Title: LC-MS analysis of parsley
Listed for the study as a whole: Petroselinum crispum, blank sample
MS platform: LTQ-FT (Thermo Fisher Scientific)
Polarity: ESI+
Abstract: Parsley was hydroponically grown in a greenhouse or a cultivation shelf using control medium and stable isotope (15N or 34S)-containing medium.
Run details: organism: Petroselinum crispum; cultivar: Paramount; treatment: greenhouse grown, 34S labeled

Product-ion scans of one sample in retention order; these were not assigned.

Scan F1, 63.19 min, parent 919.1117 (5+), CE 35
```text
641.3540  0.402
686.5587  0.613
687.4504  0.431
761.5268  0.560
817.8889  1.000
826.9102  0.678
827.5191  0.385
857.1954  0.544
867.2690  0.463
876.4498  0.714
889.9502  0.788
938.1973  0.460
939.0066  0.416
952.4751  0.458
961.3755  0.498
962.1409  0.744
979.5898  0.337
980.4150  0.565
994.5615  0.286
995.8047  0.320
1017.5961  0.359
1036.0519  0.254
1044.9955  0.290
1137.2338  0.480
1138.1470  0.495
1334.1703  0.699
1335.0582  0.483
1370.5421  0.261
```

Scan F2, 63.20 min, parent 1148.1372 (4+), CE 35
```text
686.4990  0.056
713.9863  0.052
770.2826  0.115
770.9288  0.078
820.0991  0.047
827.0394  0.354
862.3716  0.057
869.5942  0.117
876.3760  0.367
876.9908  0.150
905.2441  0.119
911.8264  0.071
926.0509  0.539
938.1660  0.076
961.5752  0.690
1334.1190  0.682
1334.8744  1.000
1357.8810  0.067
1369.7001  0.239
1370.4135  0.493
1419.1636  0.270
1419.9292  0.490
1469.0724  0.474
1469.9337  0.077
1525.6038  0.183
1582.1219  0.057
1609.4261  0.161
1673.6829  0.060
```

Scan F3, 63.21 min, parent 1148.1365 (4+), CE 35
```text
713.8918  0.070
770.4092  0.133
818.0266  0.058
827.0851  0.316
867.7260  0.053
876.3610  0.286
877.2169  0.186
905.1682  0.072
912.2050  0.125
917.4037  0.050
926.2133  0.541
952.7219  0.086
961.3782  0.568
962.1556  0.354
1334.5205  1.000
1335.2764  0.729
1370.0148  0.353
1370.8544  0.415
1419.2858  0.161
1420.0381  0.577
1421.2485  0.054
1468.8243  0.134
1469.6803  0.271
1525.5690  0.106
1526.3206  0.114
1582.3785  0.051
1609.4807  0.065
1673.7333  0.052
```

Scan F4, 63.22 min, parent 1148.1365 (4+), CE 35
```text
770.5458  0.117
827.0343  0.171
876.3728  0.172
877.2589  0.135
911.9885  0.049
925.8903  0.164
926.6202  0.190
961.6014  0.504
962.5092  0.064
1334.3871  0.159
1335.4551  1.000
1369.8424  0.057
1370.6569  0.262
1371.4706  0.139
1420.4370  0.384
1469.5786  0.176
1470.4144  0.110
1526.0419  0.076
1526.8912  0.076
1609.3168  0.046
```

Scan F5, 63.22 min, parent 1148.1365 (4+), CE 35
```text
622.5537  0.046
770.5048  0.141
820.0443  0.070
827.0128  0.227
876.7197  0.211
904.9749  0.042
926.1346  0.334
938.2319  0.053
952.6400  0.044
961.4309  0.357
962.0981  0.138
1101.7791  0.044
1193.7220  0.051
1334.4210  1.000
1369.5381  0.128
1370.2709  0.172
1419.4879  0.423
1469.0442  0.180
1525.5739  0.158
```

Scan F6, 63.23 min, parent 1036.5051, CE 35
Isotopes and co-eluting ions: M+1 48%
```text
838.4071  0.200
982.4219  0.068
1000.3752  0.961
1017.7434  0.195
1018.4167  1.000
```

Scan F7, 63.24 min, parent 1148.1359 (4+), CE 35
```text
770.5389  0.099
820.0840  0.056
827.0128  0.165
876.8654  0.290
904.8418  0.042
912.2682  0.058
925.8538  0.205
926.5994  0.214
961.6680  0.596
962.6476  0.091
1334.0865  0.103
1335.2754  1.000
1336.3646  0.103
1370.1146  0.128
1370.7438  0.205
1371.3601  0.207
1419.6049  0.140
1420.4769  0.356
1469.0743  0.082
1469.8478  0.137
1470.6703  0.074
1526.0480  0.092
1526.9337  0.072
```

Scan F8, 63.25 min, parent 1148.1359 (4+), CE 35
```text
622.6019  0.058
678.1787  0.044
714.0646  0.111
761.1031  0.070
762.3279  0.048
770.4684  0.180
819.8015  0.068
827.1637  0.325
856.7341  0.048
876.6332  0.653
904.9973  0.076
911.7939  0.064
917.1456  0.048
925.6697  0.336
926.3982  0.224
952.8038  0.045
961.5704  1.000
963.1261  0.061
1044.1730  0.046
1334.1348  0.980
1334.8346  0.770
1369.8861  0.808
1419.3781  0.679
1420.2112  0.049
1426.8092  0.063
1468.9489  0.341
1525.3649  0.265
1673.5199  0.092
```

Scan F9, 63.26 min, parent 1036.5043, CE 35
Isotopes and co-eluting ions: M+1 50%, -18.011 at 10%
```text
838.3279  0.169
982.4742  0.058
1000.2372  0.830
1018.1763  1.000
```

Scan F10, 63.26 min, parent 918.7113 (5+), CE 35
```text
641.0720  0.377
648.4143  0.522
686.6118  0.755
687.6722  0.380
761.5903  0.320
770.3638  0.331
817.9095  0.571
827.2012  0.381
856.7040  0.394
867.2840  0.475
868.0002  0.353
876.5049  0.560
890.0691  0.421
926.1553  0.449
938.0212  0.499
938.8012  0.968
952.5076  0.514
961.3423  0.673
962.1363  0.513
980.0998  0.428
1044.2844  0.361
1045.5345  0.451
1073.3434  0.355
1137.6022  1.000
1138.7797  0.288
1334.3734  0.752
1335.2518  0.565
1370.5070  0.365
```

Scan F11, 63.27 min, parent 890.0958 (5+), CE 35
```text
591.7604  0.066
639.5087  0.044
648.4130  0.308
695.8789  0.112
704.9520  0.789
737.1578  0.056
793.7415  0.053
823.4565  0.042
907.7043  0.051
988.7031  0.069
989.4333  0.041
991.2430  0.071
1012.5838  0.425
1013.2214  1.000
1045.0708  0.106
1050.4756  0.172
1051.3652  0.049
1087.7698  0.057
1088.3918  0.050
```

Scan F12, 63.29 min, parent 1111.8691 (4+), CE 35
```text
591.8232  0.051
648.3180  0.114
696.0344  0.042
704.8184  0.207
705.5228  0.058
859.5457  0.063
1012.9261  0.143
1363.9081  0.071
1408.7023  0.052
1518.0048  0.061
1518.7950  1.000
```

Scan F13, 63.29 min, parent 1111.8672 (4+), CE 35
```text
648.3956  0.176
696.0175  0.062
704.8357  0.272
705.5044  0.169
859.3579  0.049
1013.2831  0.230
1051.0391  0.052
1363.8842  0.047
1364.7073  0.094
1365.5421  0.058
1408.7576  0.089
1409.6122  0.041
1518.2944  0.081
1519.1738  1.000
1519.9471  0.556
1576.2542  0.054
```

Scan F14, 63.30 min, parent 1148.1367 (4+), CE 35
```text
713.8802  0.055
770.2648  0.133
818.1724  0.059
819.8832  0.070
826.9579  0.266
876.4291  0.239
904.9318  0.110
912.2173  0.096
917.0208  0.097
925.9823  0.428
961.5118  0.531
1044.0089  0.049
1334.3015  1.000
1335.2338  0.063
1369.6053  0.344
1370.3245  0.261
1419.2896  0.432
1419.9369  0.096
1468.9523  0.263
1525.6398  0.139
1581.6298  0.049
1673.2064  0.042
```

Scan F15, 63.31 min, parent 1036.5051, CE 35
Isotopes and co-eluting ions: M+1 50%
```text
838.3424  0.075
1000.3093  0.628
1018.2498  1.000
```

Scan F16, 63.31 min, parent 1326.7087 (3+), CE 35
```text
771.0508  0.109
1036.1791  0.085
1081.3077  0.066
1119.6519  0.092
1215.8346  0.099
1356.2004  0.099
1356.8359  0.140
1357.5884  0.621
1370.5222  0.482
1371.6324  0.432
1405.7953  0.065
1406.6783  0.237
1407.6019  0.156
1420.0354  0.216
1420.7264  0.079
1421.4810  0.141
1463.0779  0.630
1464.0404  0.359
1475.7952  0.093
1476.6512  0.536
1477.4796  0.382
1478.3744  0.065
1604.0333  0.286
1604.8221  0.604
1605.6088  0.521
1617.8187  0.334
1618.8475  1.000
1619.9917  0.109
```

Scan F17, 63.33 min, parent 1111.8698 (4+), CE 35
```text
591.7954  0.046
648.3077  0.128
648.9934  0.042
696.1973  0.077
704.9523  0.356
859.5627  0.065
1013.1310  0.152
1364.4287  0.106
1408.6698  0.068
1518.3918  0.238
1519.1963  1.000
```

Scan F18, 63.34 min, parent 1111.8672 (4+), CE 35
```text
591.8555  0.074
639.4760  0.055
648.1949  0.166
648.9930  0.063
695.8558  0.043
696.4576  0.062
704.9249  0.362
859.4993  0.056
1012.8049  0.173
1363.9778  0.108
1408.7460  0.085
1518.2213  0.482
1519.0048  1.000
1575.1345  0.085
```

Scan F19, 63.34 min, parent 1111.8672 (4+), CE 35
```text
591.7471  0.058
639.6730  0.065
648.2720  0.172
648.8865  0.100
695.8492  0.049
696.5370  0.068
705.0826  0.601
859.6906  0.117
1012.6646  0.110
1013.4387  0.259
1050.9382  0.073
1363.9244  0.068
1364.8942  0.160
1408.6188  0.112
1409.7145  0.051
1486.8190  0.055
1518.6104  0.522
1519.3151  1.000
1519.9332  0.727
1576.0302  0.076
```

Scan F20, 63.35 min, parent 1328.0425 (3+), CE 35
```text
771.0297  0.101
773.0903  0.063
1036.1487  0.076
1119.3925  0.072
1167.4183  0.069
1203.1836  0.078
1266.4020  0.065
1356.4148  0.174
1357.1425  0.376
1357.9105  0.340
1370.0896  0.228
1370.7278  0.257
1371.4327  0.315
1406.6735  0.297
1407.4956  0.172
1419.5729  0.134
1420.4801  0.254
1462.1478  0.094
1463.1771  0.639
1464.1301  0.389
1476.3820  0.429
1477.3029  0.316
1478.0166  0.150
1604.0624  0.187
1604.7666  0.504
1605.6206  0.641
1618.4291  1.000
1619.5826  0.327
```

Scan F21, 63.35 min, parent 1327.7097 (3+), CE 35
```text
624.1121  0.054
771.0504  0.074
1026.3872  0.053
1036.0812  0.116
1128.5951  0.053
1201.9036  0.057
1202.8271  0.053
1215.8088  0.104
1240.5601  0.060
1356.0787  0.084
1357.1964  0.486
1369.6541  0.206
1370.5328  0.392
1371.4836  0.276
1405.7670  0.070
1406.7777  0.272
1419.5411  0.182
1420.5132  0.254
1462.5098  0.278
1463.4595  0.440
1476.0507  0.333
1476.7374  0.264
1477.4733  0.312
1604.1617  0.385
1605.1083  0.444
1617.1453  0.146
1618.3137  1.000
1619.4575  0.144
```

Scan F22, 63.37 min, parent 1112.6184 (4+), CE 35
```text
591.8559  0.041
648.2632  0.138
648.9379  0.075
696.4829  0.040
705.0281  0.398
859.5356  0.042
1013.1870  0.189
1364.4985  0.101
1408.6223  0.084
1518.3274  0.249
1519.1703  1.000
1575.1573  0.052
```

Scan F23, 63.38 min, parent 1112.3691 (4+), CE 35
```text
591.7864  0.044
639.5726  0.049
648.3821  0.165
696.0826  0.052
704.9602  0.374
859.5612  0.081
1012.6877  0.146
1013.4597  0.053
1363.7777  0.070
1364.6204  0.059
1408.6917  0.111
1518.5304  1.000
1519.3555  0.298
1575.2972  0.042
```

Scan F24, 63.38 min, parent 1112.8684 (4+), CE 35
```text
591.7881  0.071
592.4731  0.042
648.4728  0.337
696.1016  0.090
704.9658  0.628
706.0396  0.041
859.4111  0.064
860.1986  0.041
1012.8751  0.175
1013.6711  0.189
1051.0496  0.072
1364.2917  0.092
1365.2189  0.177
1408.6082  0.124
1409.7889  0.067
1414.1262  0.045
1518.6929  0.519
1519.3385  1.000
1519.9634  0.836
1575.6693  0.087
```

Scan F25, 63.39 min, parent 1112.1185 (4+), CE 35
```text
639.5372  0.077
648.4518  0.137
696.0905  0.080
704.9501  0.349
859.3621  0.052
1012.6688  0.178
1050.4009  0.058
1295.6167  0.067
1363.5006  0.111
1364.2118  0.092
1408.5559  0.112
1518.5217  1.000
```

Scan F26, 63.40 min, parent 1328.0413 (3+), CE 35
```text
771.0281  0.108
1036.1683  0.067
1038.2361  0.051
1202.7236  0.061
1215.4885  0.051
1240.5398  0.058
1356.2834  0.080
1357.1367  0.409
1357.8401  0.152
1358.4835  0.097
1370.1215  0.150
1371.0164  0.431
1371.8713  0.181
1405.9164  0.069
1407.1602  0.278
1419.8278  0.160
1420.8103  0.207
1462.4479  0.120
1463.3900  0.521
1464.3618  0.165
1476.0833  0.141
1476.9882  0.449
1477.8700  0.160
1603.7595  0.067
1605.0195  1.000
1606.0680  0.116
1618.0576  0.399
1619.1626  0.562
```

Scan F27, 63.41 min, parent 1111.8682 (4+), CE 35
```text
648.2987  0.096
696.4633  0.043
705.0620  0.287
859.5376  0.077
1012.5730  0.054
1013.1958  0.118
1050.7756  0.044
1364.0905  0.075
1364.8096  0.051
1408.7462  0.067
1519.0647  1.000
1575.6064  0.052
```

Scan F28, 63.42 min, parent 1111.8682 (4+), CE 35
```text
591.7791  0.040
639.3875  0.041
648.3063  0.233
696.0810  0.049
704.9534  0.239
859.5428  0.052
1012.5319  0.185
1050.4658  0.048
1363.8392  0.157
1408.8129  0.081
1518.2531  1.000
1518.9240  0.262
1574.8440  0.077
```

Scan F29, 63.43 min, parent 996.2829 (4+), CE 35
```text
721.4519  0.199
774.8319  0.262
775.4937  0.193
802.9507  0.260
859.3748  0.336
878.2717  0.248
886.8696  0.439
905.1646  0.384
909.1083  0.500
909.9104  0.618
911.4084  0.264
914.7471  0.542
938.2885  0.723
975.3154  0.336
978.1265  0.482
1067.2031  0.194
1070.1245  0.716
1081.3433  1.000
1082.2753  0.652
1122.1305  0.232
1130.6484  0.811
1131.8176  0.366
1187.0068  0.723
1188.4226  0.455
1215.7944  0.605
1216.6404  0.703
1239.3104  0.219
1370.4922  0.246
```

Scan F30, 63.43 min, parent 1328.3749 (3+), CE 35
```text
771.0141  0.108
773.1973  0.084
1036.1343  0.091
1038.2146  0.069
1120.0081  0.080
1202.9863  0.068
1356.6018  0.168
1357.4824  0.503
1358.4348  0.307
1370.5254  0.230
1371.2002  0.166
1371.8379  0.227
1406.6090  0.203
1407.5162  0.263
1420.1305  0.109
1420.9209  0.114
1462.5785  0.203
1463.5416  0.649
1464.4608  0.351
1476.5145  0.207
1477.4889  0.372
1478.3700  0.097
1604.6378  0.497
1605.7057  1.000
1618.1572  0.234
1619.0643  0.469
1619.9830  0.165
1736.3445  0.081
```

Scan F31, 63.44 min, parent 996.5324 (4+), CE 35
```text
774.8306  0.163
775.8175  0.099
860.6692  0.255
909.0587  0.188
909.8831  0.351
910.7435  0.132
911.4491  0.116
913.8972  0.162
914.6459  0.507
938.8833  0.241
975.9022  0.485
976.5695  0.097
978.1929  0.090
1068.0002  0.169
1069.2517  0.265
1070.2883  0.170
1070.9082  0.357
1078.8192  0.090
1081.8779  1.000
1082.7336  0.335
1130.8135  0.439
1131.8875  0.126
1132.5823  0.096
1187.4718  0.112
1215.4884  0.207
1216.6980  0.478
1370.5918  0.125
1371.7906  0.125
```

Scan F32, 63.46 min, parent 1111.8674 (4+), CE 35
```text
648.3386  0.114
704.9529  0.293
859.4933  0.058
1012.7147  0.118
1363.8177  0.073
1518.4441  1.000
1574.7626  0.073
```

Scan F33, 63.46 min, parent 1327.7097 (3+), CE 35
```text
624.1042  0.082
771.0627  0.171
1036.0988  0.135
1202.5422  0.091
1215.9962  0.096
1356.4633  0.361
1357.4790  0.571
1369.5427  0.163
1370.4856  0.671
1371.4283  0.323
1405.8806  0.176
1406.7948  0.320
1419.0291  0.141
1420.0286  0.340
1421.0239  0.138
1462.2295  0.160
1463.0513  0.739
1463.8879  0.208
1475.6331  0.111
1476.5360  0.817
1477.5533  0.418
1604.4232  1.000
1605.3361  0.605
1617.6573  0.508
1618.5897  0.828
1619.5657  0.139
1691.9093  0.107
1736.1072  0.087
```

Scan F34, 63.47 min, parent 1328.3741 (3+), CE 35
```text
771.0471  0.148
773.2119  0.115
1036.0779  0.098
1038.2871  0.107
1119.9414  0.111
1202.7222  0.135
1357.1077  0.467
1358.0414  0.759
1370.7068  0.440
1371.4377  0.224
1372.0525  0.222
1406.8856  0.531
1407.7649  0.139
1420.1927  0.187
1421.1251  0.121
1462.4257  0.110
1463.1744  0.520
1464.2208  1.000
1476.1021  0.105
1477.0880  0.355
1478.0283  0.344
1556.5773  0.088
1604.5924  0.517
1605.2606  0.869
1606.0179  0.775
1618.1859  0.362
1618.7924  0.389
1619.5149  0.572
```

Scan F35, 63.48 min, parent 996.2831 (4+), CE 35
```text
669.2655  0.203
725.6724  0.313
813.6451  0.248
886.8503  0.406
909.4635  0.804
910.1553  0.538
910.9058  0.444
914.2262  0.420
919.0741  0.636
927.8925  0.205
938.8109  0.241
1007.9319  0.288
1009.0795  0.236
1068.3315  0.311
1069.6829  0.466
1079.8171  0.403
1081.1698  1.000
1081.8396  0.992
1082.5417  0.651
1130.5330  0.225
1131.4186  0.442
1155.6448  0.206
1158.0571  0.538
1187.6584  0.360
1216.2616  0.937
1217.1785  0.335
1240.5857  0.290
1370.5732  0.473
```

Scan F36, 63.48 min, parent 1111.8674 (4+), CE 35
```text
591.9155  0.070
648.2397  0.130
648.9526  0.083
696.0120  0.048
705.2186  0.366
859.7411  0.048
1013.7634  0.197
1051.0815  0.046
1364.7617  0.079
1365.7427  0.074
1408.7600  0.062
1409.7272  0.041
1518.6948  0.105
1519.6338  1.000
1520.5336  0.383
1575.8326  0.040
1576.6591  0.042
```

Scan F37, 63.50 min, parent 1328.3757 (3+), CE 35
```text
771.1379  0.127
1036.1459  0.079
1038.1360  0.079
1356.5408  0.118
1357.2532  0.471
1358.0317  0.446
1358.8806  0.082
1370.0992  0.102
1371.1528  0.387
1372.2125  0.102
1407.0304  0.326
1407.8149  0.115
1408.4630  0.082
1419.9615  0.096
1420.7819  0.103
1462.4728  0.109
1463.4257  0.645
1464.4091  0.452
1476.5333  0.246
1477.2910  0.166
1477.9374  0.225
1604.2546  0.173
1605.1344  1.000
1606.0631  0.592
1618.1017  0.240
1618.8480  0.294
1619.5273  0.347
1692.3029  0.072
```

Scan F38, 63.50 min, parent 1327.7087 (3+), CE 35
```text
771.0258  0.127
1036.1327  0.154
1201.8525  0.105
1202.8304  0.121
1215.5983  0.125
1266.4343  0.114
1356.0750  0.155
1357.0773  0.680
1357.7957  0.269
1369.9822  0.418
1370.9652  0.620
1371.7708  0.162
1405.8768  0.182
1406.6884  0.228
1407.3451  0.142
1419.4222  0.174
1420.2655  0.223
1462.2035  0.276
1463.1479  0.735
1463.8568  0.263
1475.3739  0.107
1476.1140  0.287
1477.0796  0.878
1604.1525  0.584
1605.0829  1.000
1617.3427  0.312
1618.1688  0.876
1619.1499  0.490
```

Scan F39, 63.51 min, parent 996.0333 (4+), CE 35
```text
395.5952  0.219
433.0418  0.248
766.1038  0.162
770.9783  0.146
803.5353  0.188
833.3163  0.332
885.8817  0.243
886.9905  0.240
909.4590  0.568
910.2834  0.557
913.8645  0.336
919.2097  0.418
946.7531  0.142
975.3375  0.142
975.9536  0.326
977.4331  0.614
1070.2460  0.261
1081.2158  1.000
1082.1702  0.215
1130.4534  0.385
1131.5573  0.411
1174.2069  0.190
1187.0042  0.207
1187.9019  0.303
1216.1614  0.464
1249.5339  0.189
1371.0092  0.207
1530.0280  0.171
```

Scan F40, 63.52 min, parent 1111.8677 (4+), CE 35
```text
648.5532  0.137
696.0641  0.043
705.0448  0.259
1013.6251  0.166
1364.5371  0.066
1365.4420  0.067
1408.6157  0.052
1409.6615  0.048
1518.7509  0.090
1519.8040  1.000
1576.5292  0.056
```

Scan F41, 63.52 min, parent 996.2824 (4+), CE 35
```text
775.6199  0.401
792.5157  0.165
803.9717  0.224
833.2589  0.261
887.0455  0.266
905.5569  0.264
908.7953  0.313
909.6262  0.378
910.4242  0.266
914.0532  0.267
914.6750  1.000
937.5985  0.168
976.2649  0.527
978.3215  0.241
1007.3562  0.189
1068.2678  0.387
1069.9973  0.250
1081.4060  0.618
1082.2632  0.310
1130.6217  0.502
1131.6842  0.386
1157.9182  0.195
1215.4331  0.320
1216.3303  0.866
1240.3868  0.302
1356.7565  0.322
1371.3251  0.179
1486.0309  0.167
```

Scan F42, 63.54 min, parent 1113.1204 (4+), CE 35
```text
639.5726  0.042
648.5414  0.162
696.2067  0.049
704.8270  0.213
705.5731  0.170
859.5746  0.049
1013.5854  0.198
1364.5958  0.063
1365.2616  0.068
1408.7299  0.073
1409.7756  0.044
1519.1793  0.375
1520.0651  1.000
1576.4170  0.046
```

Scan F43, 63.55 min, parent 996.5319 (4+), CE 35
```text
725.7270  0.184
775.4216  0.301
859.8501  0.543
860.6674  0.329
905.1625  0.304
909.3916  0.585
910.3960  0.785
913.7748  0.223
914.7208  0.518
939.0681  0.186
975.8516  0.766
1008.6960  0.215
1067.8243  0.282
1069.5325  0.203
1070.5309  0.749
1071.5791  0.269
1081.4723  0.794
1082.1917  0.915
1119.4821  0.207
1130.6621  0.563
1131.5787  0.549
1157.7336  0.397
1188.2168  0.245
1202.8240  0.207
1215.8499  0.249
1216.7424  1.000
1240.4706  0.213
1371.7333  0.330
```

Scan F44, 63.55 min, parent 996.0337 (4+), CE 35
```text
433.0851  0.323
662.8518  0.253
745.2997  0.293
775.0874  0.617
815.4249  0.260
833.1429  0.511
859.3662  0.276
874.3289  0.288
886.5345  0.502
908.8004  0.258
909.8375  0.626
913.8246  0.469
914.8312  0.593
919.1044  0.288
919.7108  0.348
974.6072  0.357
977.5891  0.408
1067.6345  0.375
1081.1584  1.000
1082.3639  0.700
1117.5704  0.337
1131.8625  0.262
1186.6656  0.326
1213.4310  0.269
1215.7427  0.507
1216.8529  0.509
1238.7434  0.311
1371.8539  0.283
```

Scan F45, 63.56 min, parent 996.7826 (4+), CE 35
```text
773.1418  0.162
803.6979  0.234
860.2941  0.229
905.5338  0.262
908.9628  0.158
910.1405  0.794
911.0375  0.239
914.5497  0.495
937.8833  0.206
938.6761  0.223
975.8604  0.440
976.6426  0.367
1068.9785  0.269
1069.8500  0.284
1070.8529  1.000
1071.7476  0.253
1081.8317  0.889
1082.6123  0.448
1131.5426  0.551
1132.3405  0.225
1158.2670  0.159
1175.2245  0.157
1187.8472  0.148
1215.3074  0.150
1216.4167  0.504
1217.2493  0.307
1371.0551  0.241
1371.8540  0.165
```

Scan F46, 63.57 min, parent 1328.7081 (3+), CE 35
```text
773.2089  0.143
1036.1379  0.118
1038.1993  0.149
1119.3389  0.102
1120.1501  0.112
1202.8735  0.133
1203.9797  0.116
1357.1052  0.447
1357.7550  0.540
1358.3910  0.721
1370.5404  0.117
1371.2126  0.181
1371.9187  0.228
1406.4984  0.256
1407.1801  0.275
1407.8732  0.444
1421.0057  0.187
1463.4498  0.896
1464.3925  1.000
1465.2838  0.148
1477.3130  0.377
1478.1752  0.236
1604.4454  0.126
1605.1467  0.979
1605.8535  0.896
1606.5939  0.572
1619.0298  0.509
1620.1650  0.279
```

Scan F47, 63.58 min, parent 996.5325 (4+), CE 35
```text
774.5166  0.107
775.6810  0.093
804.1300  0.124
859.9949  0.137
860.8013  0.135
909.7917  0.455
910.4993  0.277
914.3120  0.343
914.9503  0.160
937.9541  0.118
976.1558  0.414
1008.5110  0.163
1067.7004  0.137
1068.5938  0.191
1070.5116  0.821
1081.5485  1.000
1082.3342  0.273
1083.0454  0.197
1117.7009  0.091
1130.5330  0.164
1131.5381  0.650
1132.2799  0.125
1157.7087  0.095
1187.8274  0.101
1202.9033  0.090
1216.1969  0.460
1217.0012  0.207
1371.4546  0.247
```

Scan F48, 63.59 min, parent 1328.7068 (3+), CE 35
```text
771.0458  0.099
773.2505  0.103
1038.3297  0.076
1119.4017  0.092
1120.1797  0.093
1169.2405  0.086
1202.8823  0.115
1203.7439  0.090
1356.5660  0.099
1357.5156  0.552
1358.4191  0.611
1371.4075  0.279
1372.4303  0.116
1406.6833  0.210
1407.6410  0.446
1420.5052  0.086
1421.3419  0.107
1462.9264  0.135
1463.5886  0.548
1464.4949  0.714
1477.0209  0.161
1477.7319  0.154
1478.3698  0.093
1605.0681  0.739
1606.1018  1.000
1618.6816  0.259
1619.5519  0.302
1737.0618  0.080
```

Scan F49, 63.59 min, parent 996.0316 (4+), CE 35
```text
491.0655  0.172
571.5156  0.245
674.4152  0.213
766.1805  0.189
815.2107  0.197
859.3972  0.400
860.6735  0.322
861.3783  0.239
866.3395  0.169
878.2095  0.434
886.7188  0.367
906.0776  0.229
910.0204  0.599
914.6738  0.928
919.5483  0.167
937.3577  0.204
978.3650  0.475
986.6537  0.169
1066.9954  0.328
1080.8916  1.000
1082.0569  0.514
1130.9650  0.779
1132.0063  0.285
1215.6307  0.721
1216.5428  0.179
1249.0929  0.254
1369.0450  0.192
1370.3148  0.334
```

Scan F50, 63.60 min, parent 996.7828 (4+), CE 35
```text
771.0862  0.104
775.4340  0.112
858.8705  0.096
860.0156  0.147
909.5854  0.316
910.3467  0.217
914.6237  0.367
939.2107  0.117
975.9219  0.600
976.8712  0.172
1009.2830  0.100
1038.4083  0.137
1067.5397  0.143
1069.5568  0.132
1070.7131  0.433
1071.4780  0.120
1081.1954  0.097
1082.0941  1.000
1083.0121  0.112
1119.2197  0.205
1131.8114  0.529
1187.1685  0.101
1202.7618  0.134
1215.6907  0.228
1216.6277  0.269
1217.3625  0.213
1370.5844  0.171
1371.4907  0.138
```

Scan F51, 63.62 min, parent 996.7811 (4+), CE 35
```text
775.0819  0.134
834.3748  0.130
860.3813  0.161
909.7329  0.299
910.5901  0.312
914.2139  0.301
914.9946  0.286
938.7233  0.352
976.1038  0.812
976.7969  0.324
1067.8334  0.204
1068.8676  0.260
1069.8107  0.211
1070.7322  0.600
1081.0217  0.226
1082.1843  1.000
1117.6954  0.298
1119.6516  0.282
1130.7382  0.325
1131.7970  0.558
1157.7588  0.274
1158.4448  0.127
1188.1174  0.193
1188.9624  0.236
1216.5066  0.381
1217.2012  0.336
1357.5538  0.260
1371.0255  0.316
```
